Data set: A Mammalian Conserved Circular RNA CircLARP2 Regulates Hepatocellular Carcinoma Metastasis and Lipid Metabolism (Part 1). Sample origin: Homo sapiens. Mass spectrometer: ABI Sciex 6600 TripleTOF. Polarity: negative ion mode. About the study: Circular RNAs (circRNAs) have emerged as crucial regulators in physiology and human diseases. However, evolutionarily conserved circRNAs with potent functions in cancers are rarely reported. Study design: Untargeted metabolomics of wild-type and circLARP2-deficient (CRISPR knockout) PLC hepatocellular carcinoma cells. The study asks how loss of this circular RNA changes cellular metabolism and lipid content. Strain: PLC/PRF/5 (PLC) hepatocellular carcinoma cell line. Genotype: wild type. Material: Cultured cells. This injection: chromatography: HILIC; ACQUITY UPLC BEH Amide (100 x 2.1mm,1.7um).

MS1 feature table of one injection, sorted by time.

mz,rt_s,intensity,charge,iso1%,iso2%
1548.050,527,1.9e5,1,104,-
1590.076,527,1.8e5,1,57,-
1603.081,527,1.8e5,-,-,-
820.553,528,7.3e5,-,-,-
915.527,528,2.1e5,1,58,-
748.494,529,5.1e5,1,56,-
953.541,529,4.7e5,1,59,19
939.526,529,4.6e5,1,57,17
756.522,529,3.5e5,1,51,-
819.542,529,2.7e5,-,-,-
880.536,529,1.8e5,1,62,-
926.595,529,1.6e5,1,45,-
1297.767,529,1.4e5,1,71,-
1615.080,529,1.0e5,-,-,-
843.543,530,4.5e5,1,46,-
753.534,530,1.2e5,-,-,-
718.548,530,1.1e5,-,-,-
1177.687,531,6.3e5,1,67,21
823.549,531,1.8e5,-,-,-
1099.670,531,1.6e5,1,76,-
690.438,531,1.4e5,-,-,-
818.537,531,1.4e5,-,-,-
956.521,531,1.3e5,-,-,-
720.450,531,1.3e5,-,-,-
1245.675,531,1.2e5,-,-,-
780.483,532,4.4e5,1,52,-
924.523,532,2.9e5,1,65,-
1532.091,532,2.6e5,1,53,32
1544.091,532,2.1e5,1,87,66
815.509,532,2.0e5,-,-,-
1451.809,532,1.7e5,-,-,-
965.541,532,1.6e5,1,49,-
962.538,532,1.6e5,-,-,-
478.428,532,1.4e5,-,-,-
796.573,532,1.2e5,-,-,-
986.492,532,1.1e5,-,-,-
1450.807,532,1.1e5,-,-,-
856.535,533,1.3e6,1,56,-
744.500,533,1.3e6,-,-,-
784.516,533,8.6e5,1,46,-
